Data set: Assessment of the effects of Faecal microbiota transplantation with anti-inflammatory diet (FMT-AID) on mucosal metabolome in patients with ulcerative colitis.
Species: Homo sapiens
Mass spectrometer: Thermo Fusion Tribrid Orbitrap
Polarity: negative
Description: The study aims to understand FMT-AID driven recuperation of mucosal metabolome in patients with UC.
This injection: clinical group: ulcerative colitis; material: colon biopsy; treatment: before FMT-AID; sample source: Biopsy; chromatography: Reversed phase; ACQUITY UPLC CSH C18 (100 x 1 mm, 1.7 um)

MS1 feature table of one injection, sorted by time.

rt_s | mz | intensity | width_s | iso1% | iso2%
278 | 184.916 | 2.8e4 | 215 | - | -
278 | 262.039 | 2.3e4 | 9 | - | -
278 | 145.923 | 2.0e4 | 217 | - | -
278 | 415.195 | 1.4e4 | 7 | - | -
278 | 394.112 | 1.2e4 | 7 | - | -
278 | 89.026 | 1.2e4 | 12 | - | -
278 | 197.902 | 1.1e4 | 89 | - | -
278 | 238.997 | 1.0e4 | 50 | - | -
278 | 242.104 | 1.0e4 | 11 | - | -
278 | 324.529 | 9.0e3 | 20 | - | -
280 | 326.125 | 9.3e4 | 11 | 13 | -
280 | 258.146 | 3.6e4 | 12 | - | -
280 | 293.114 | 2.4e4 | 7 | - | -
280 | 331.163 | 2.0e4 | 14 | - | -
280 | 245.114 | 1.8e4 | 7 | - | -
280 | 342.167 | 1.8e4 | 7 | - | -
280 | 244.029 | 1.3e4 | 7 | - | -
280 | 236.093 | 1.1e4 | 9 | - | -
280 | 142.929 | 9.1e3 | 157 | - | -
280 | 95.025 | 8.5e3 | 25 | - | -
282 | 595.142 | 1.1e5 | 9 | 21 | -
282 | 253.131 | 6.3e4 | 7 | - | -
282 | 611.137 | 5.9e4 | 16 | 21 | -
282 | 328.152 | 4.8e4 | 7 | - | -
282 | 269.112 | 4.0e4 | 12 | - | -
282 | 308.118 | 3.9e4 | 7 | - | -
282 | 489.232 | 3.4e4 | 7 | - | -
282 | 279.062 | 3.2e4 | 16 | - | -
282 | 297.073 | 1.9e4 | 43 | - | -
282 | 433.018 | 1.4e4 | 11 | - | -
282 | 241.883 | 1.2e4 | 123 | - | -
282 | 281.088 | 1.2e4 | 12 | - | -
282 | 221.082 | 9.0e3 | 20 | - | -
282 | 205.933 | 8.8e3 | 50 | - | -
282 | 379.045 | 8.5e3 | 9 | - | -
282 | 191.056 | 8.2e3 | 30 | - | -
283 | 312.095 | 5.5e4 | 7 | - | -
283 | 379.995 | 3.6e4 | 12 | - | -
283 | 371.047 | 3.5e4 | 12 | - | -
283 | 365.030 | 3.2e4 | 12 | - | -
283 | 381.004 | 1.7e4 | 12 | - | -
283 | 293.076 | 1.6e4 | 9 | - | -
283 | 197.046 | 1.1e4 | 9 | - | -
285 | 446.080 | 1.2e5 | 11 | 17 | 32
285 | 449.588 | 1.1e5 | 16 | 30 | -
285 | 314.172 | 9.3e4 | 9 | - | -
285 | 478.090 | 8.0e4 | 9 | 20 | -
285 | 410.103 | 6.1e4 | 9 | - | -
285 | 290.061 | 5.9e4 | 9 | 14 | -
285 | 161.082 | 3.5e4 | 9 | - | -
285 | 542.055 | 2.6e4 | 9 | - | -
285 | 528.039 | 1.8e4 | 9 | - | -
285 | 423.002 | 1.3e4 | 52 | - | -
285 | 157.087 | 9.1e3 | 174 | - | -
287 | 469.086 | 5.9e4 | 11 | 23 | -
287 | 220.065 | 5.9e4 | 9 | - | -
287 | 267.074 | 5.6e4 | 7 | - | -
287 | 249.063 | 3.0e4 | 7 | - | -
287 | 302.172 | 2.9e4 | 9 | - | -
287 | 279.135 | 2.4e4 | 9 | - | -
287 | 440.077 | 2.3e4 | 16 | - | -
287 | 353.147 | 2.2e4 | 7 | - | -
287 | 331.091 | 1.7e4 | 7 | - | -
287 | 288.157 | 1.6e4 | 20 | - | -
287 | 255.096 | 1.6e4 | 9 | - | -
287 | 329.183 | 1.4e4 | 7 | - | -
287 | 531.278 | 1.2e4 | 14 | - | -
287 | 314.136 | 1.2e4 | 23 | - | -
287 | 154.975 | 1.0e4 | 59 | - | -
287 | 233.947 | 9.8e3 | 114 | - | -
287 | 156.030 | 8.6e3 | 185 | - | -
287 | 132.012 | 8.1e3 | 25 | - | -
287 | 159.103 | 8.0e3 | 36 | - | -
289 | 278.107 | 8.3e4 | 7 | - | -
289 | 207.051 | 7.2e4 | 195 | - | -
289 | 231.135 | 5.6e4 | 11 | - | -
289 | 380.146 | 4.7e4 | 9 | - | -
289 | 424.082 | 1.8e4 | 16 | - | -
289 | 235.109 | 1.8e4 | 7 | - | -
289 | 272.162 | 1.6e4 | 16 | - | -
289 | 286.039 | 1.6e4 | 7 | - | -
289 | 185.043 | 1.2e4 | 7 | - | -
289 | 460.205 | 1.0e4 | 12 | - | -
290 | 618.162 | 3.9e4 | 9 | - | -
290 | 431.099 | 3.6e4 | 7 | - | -
290 | 374.157 | 3.2e4 | 7 | - | -
290 | 264.045 | 2.5e4 | 21 | - | -
290 | 343.163 | 2.2e4 | 7 | - | -
290 | 251.114 | 2.2e4 | 9 | - | -
290 | 156.067 | 1.8e4 | 311 | - | -
290 | 444.247 | 1.4e4 | 7 | - | -
290 | 209.927 | 1.3e4 | 176 | - | -
290 | 235.073 | 1.2e4 | 16 | - | -
292 | 153.019 | 4.9e4 | 27 | - | -
292 | 300.182 | 3.9e4 | 7 | - | -
292 | 368.169 | 3.8e4 | 7 | - | -
292 | 640.103 | 1.7e4 | 21 | - | -
292 | 304.152 | 1.5e4 | 9 | - | -
292 | 447.210 | 1.4e4 | 11 | - | -
292 | 376.067 | 1.2e4 | 53 | - | -
